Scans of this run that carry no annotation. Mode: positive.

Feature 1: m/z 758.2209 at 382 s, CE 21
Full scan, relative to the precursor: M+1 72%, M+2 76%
149.0448; 8
184.0730; 25
203.0705; 3
207.9979; 6
221.0842; 9
239.0949; 9
281.0500; 15
299.0614; 32
311.3792; 3
341.0188; 7
355.0693; 13
359.0292; 15
415.0369; 10
429.0885; 18
503.1066; 12
573.4891; 7
624.7740; 4
669.0311; 3
758.2211; 100

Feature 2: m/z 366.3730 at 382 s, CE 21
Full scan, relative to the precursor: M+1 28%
284.2948; 8
366.3730; 100

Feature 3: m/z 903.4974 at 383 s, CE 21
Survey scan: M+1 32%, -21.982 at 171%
102.1278; 1
140.1254; 1
140.8426; 1
158.0269; 1
286.9901; 33
305.0024; 1
380.3298; 1
437.2042; 1
495.2108; 1
550.4144; 1
625.2722; 1
626.5204; 2
767.4772; 1
903.4965; 100

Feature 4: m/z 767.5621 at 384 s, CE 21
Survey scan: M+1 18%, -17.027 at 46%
102.1279; 100
150.0634; 44
184.0733; 52
294.7386; 43
313.2733; 81
314.2761; 70
320.9871; 51
332.9425; 52
339.2902; 48
358.6756; 46
652.7222; 50

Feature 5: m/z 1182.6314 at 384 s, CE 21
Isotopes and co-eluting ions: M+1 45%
150.1224; 2
242.2509; 1
279.2239; 2
697.5179; 2
843.5116; 2
851.5429; 2
1046.6594; 100
1047.6683; 12
1182.6339; 19

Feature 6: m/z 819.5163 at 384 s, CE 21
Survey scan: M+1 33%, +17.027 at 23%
166.8153; 3
184.0733; 6
282.1186; 3
433.2333; 3
459.2494; 9
463.2209; 6
473.6996; 3
481.2326; 18
607.0053; 3
715.1985; 4
819.5126; 100

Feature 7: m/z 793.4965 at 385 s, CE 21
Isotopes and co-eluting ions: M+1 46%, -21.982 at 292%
93.0443; 1
184.0735; 2
193.9869; 1
205.0568; 1
242.9811; 1
247.2312; 1
303.2299; 1
437.2036; 2
455.2140; 2
463.2194; 1
481.2306; 1
783.6705; 1
793.4958; 100

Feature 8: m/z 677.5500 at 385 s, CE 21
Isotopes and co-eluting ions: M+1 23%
86.0964; 1
184.0732; 100
185.0769; 2

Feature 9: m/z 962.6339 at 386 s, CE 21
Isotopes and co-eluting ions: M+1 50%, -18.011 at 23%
102.1277; 3
205.1224; 2
219.1746; 9
259.1696; 2
295.1175; 2
415.1761; 1
443.1697; 47
444.1721; 2
499.2321; 10
555.2449; 1
555.2949; 13
563.2265; 8
581.2360; 1
591.2214; 12
609.2324; 42
610.2364; 2
611.3548; 3
619.2874; 1
647.2856; 2
665.2928; 6
667.4172; 3
703.3445; 2
721.3566; 2
759.4115; 1
802.8428; 1
928.1370; 1
929.5271; 1
962.6349; 100

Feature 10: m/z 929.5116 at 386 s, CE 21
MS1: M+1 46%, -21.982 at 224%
268.9793; 1
286.9901; 34
305.0002; 1
463.2188; 1
485.2037; 1
625.2719; 1
647.2552; 1
767.4576; 1
793.4957; 2
929.5119; 100

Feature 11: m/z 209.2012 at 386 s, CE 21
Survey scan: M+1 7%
149.0233; 6
167.0336; 1
209.2012; 100

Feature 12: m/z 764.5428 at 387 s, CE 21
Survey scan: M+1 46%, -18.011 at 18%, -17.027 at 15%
102.1276; 100
127.0168; 3
184.0731; 16
235.2031; 3
313.2744; 4
571.7393; 4
575.5025; 18
697.5184; 4
741.5686; 4

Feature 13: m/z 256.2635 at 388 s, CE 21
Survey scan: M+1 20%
194.0092; 4
256.2632; 100

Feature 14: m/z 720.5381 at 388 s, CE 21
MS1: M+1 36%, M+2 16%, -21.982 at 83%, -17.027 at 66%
184.0732; 5
720.5380; 100

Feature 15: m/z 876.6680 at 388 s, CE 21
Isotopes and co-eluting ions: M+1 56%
97.1278; 1
102.1277; 100
104.1070; 2
184.0733; 2
203.0851; 5
339.2895; 41
346.8546; 1
574.2057; 1
702.8901; 1
819.5120; 9
876.6686; 98

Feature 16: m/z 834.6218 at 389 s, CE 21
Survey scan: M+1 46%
146.9816; 1
184.0736; 7
202.9684; 1
267.0089; 1
281.0510; 1
283.0184; 5
339.2894; 99
340.2923; 3
355.0692; 4
356.0700; 2
357.0668; 2
445.7991; 1
529.6166; 1
552.5036; 1
575.5029; 2
603.5347; 2
603.5904; 2
639.4538; 3
649.5095; 1
698.5263; 5
747.4882; 2
834.6197; 100

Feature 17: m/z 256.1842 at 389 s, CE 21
194.0093; 7
256.1841; 100

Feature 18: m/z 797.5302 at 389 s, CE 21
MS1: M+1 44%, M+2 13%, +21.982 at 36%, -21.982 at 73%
114.1556; 4
120.9660; 30
184.0735; 36
185.0773; 5
262.2527; 11
339.2892; 66
340.2929; 48
341.2959; 13
361.2710; 5
362.2751; 6
363.2894; 16
459.2119; 4
459.2489; 59
460.2514; 100
461.2543; 59
518.4907; 5
680.5448; 11
698.5554; 8
713.4109; 5

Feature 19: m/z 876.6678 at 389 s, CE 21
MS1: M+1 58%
102.1277; 100
103.1308; 13
149.9475; 2
155.8169; 2
284.7183; 2
290.8447; 3
339.2893; 28
339.3129; 4
340.2928; 18
540.4733; 2
601.5196; 12
637.6526; 3
819.5105; 36
820.5161; 10

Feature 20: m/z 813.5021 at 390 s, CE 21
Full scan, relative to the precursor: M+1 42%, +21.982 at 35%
136.9401; 3
178.1357; 1
184.0732; 8
207.9980; 2
208.0458; 1
298.6724; 1
304.2851; 1
321.7720; 1
339.2892; 3
415.1785; 1
457.2011; 11
475.2190; 30
551.1113; 1
592.0228; 1
813.4999; 100

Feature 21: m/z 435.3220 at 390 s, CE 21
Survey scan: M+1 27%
62.0133; 31
70.8819; 24
103.9297; 26
132.8452; 30
435.3244; 100

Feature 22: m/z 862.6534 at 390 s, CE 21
121.1014; 1
184.0733; 3
252.2681; 6
256.2630; 2
264.2685; 100
265.2720; 2
282.2791; 13
339.2891; 13
490.4989; 6
502.4978; 19
504.5121; 4
520.5085; 89
521.5096; 4
538.5189; 23
601.5200; 1
602.5211; 14
682.5634; 4
700.5703; 1
715.0576; 1
819.5084; 1
844.6142; 68
845.6158; 4

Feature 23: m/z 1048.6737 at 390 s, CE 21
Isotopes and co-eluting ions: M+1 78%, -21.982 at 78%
886.6218; 3
1048.6753; 100

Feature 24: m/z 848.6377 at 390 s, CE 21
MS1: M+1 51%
93.0959; 3
102.1278; 7
174.8527; 3
184.0732; 11
194.7921; 4
216.0555; 3
247.7669; 3
339.2893; 72
340.2914; 4
372.0926; 4
389.3051; 4
442.2580; 4
442.2971; 3
459.2427; 4
485.7646; 3
562.5026; 3
589.5235; 8
598.2256; 4
665.5066; 5
666.4101; 4
848.6390; 100

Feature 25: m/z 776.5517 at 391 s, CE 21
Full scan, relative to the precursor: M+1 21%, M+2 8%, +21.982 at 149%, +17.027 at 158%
81.9756; 7
128.1040; 7
184.0733; 100
185.0769; 12
191.7991; 7
339.2893; 50
340.2926; 60
341.2965; 37
386.3860; 9
691.4313; 24
706.4658; 8

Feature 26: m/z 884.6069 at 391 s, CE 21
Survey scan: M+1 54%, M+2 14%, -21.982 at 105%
283.0190; 1
884.6064; 100

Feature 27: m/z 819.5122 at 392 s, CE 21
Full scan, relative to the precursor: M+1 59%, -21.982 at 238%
184.0730; 1
463.2193; 11
481.2291; 2
819.5118; 100

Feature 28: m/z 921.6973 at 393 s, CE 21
133.0717; 13
234.1394; 12
253.0113; 13
264.2691; 100
283.0188; 18
302.9642; 33
319.3553; 14
395.0507; 13
401.2762; 13
437.8461; 13
502.4985; 32
520.5080; 94
529.8911; 15
602.5240; 21
617.7664; 13
700.4885; 29
726.5016; 17
816.6158; 15
844.6155; 39
862.6225; 94

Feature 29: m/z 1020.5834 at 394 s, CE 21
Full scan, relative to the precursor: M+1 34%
115.0200; 2
158.1512; 2
160.0277; 2
179.9691; 2
201.0695; 2
264.2678; 3
292.6998; 2
306.2901; 2
448.8786; 2
463.8574; 2
624.7616; 2
819.5107; 2
884.6074; 100
885.6079; 10
895.6745; 2
1020.5789; 21

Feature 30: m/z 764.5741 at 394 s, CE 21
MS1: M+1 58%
81.0543; 3
102.1277; 94
157.9665; 3
184.0732; 87
207.9482; 3
764.5824; 100

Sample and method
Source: Homo sapiens; human cytomegalovirus
MS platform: Thermo Orbitrap Exploris 240
Treatment: HCMV infection with vehicle (water)
Material: cultured primary fibroblast cells
Time: 72 hours post infection
Method: positive mode, reversed phase C18
Strain: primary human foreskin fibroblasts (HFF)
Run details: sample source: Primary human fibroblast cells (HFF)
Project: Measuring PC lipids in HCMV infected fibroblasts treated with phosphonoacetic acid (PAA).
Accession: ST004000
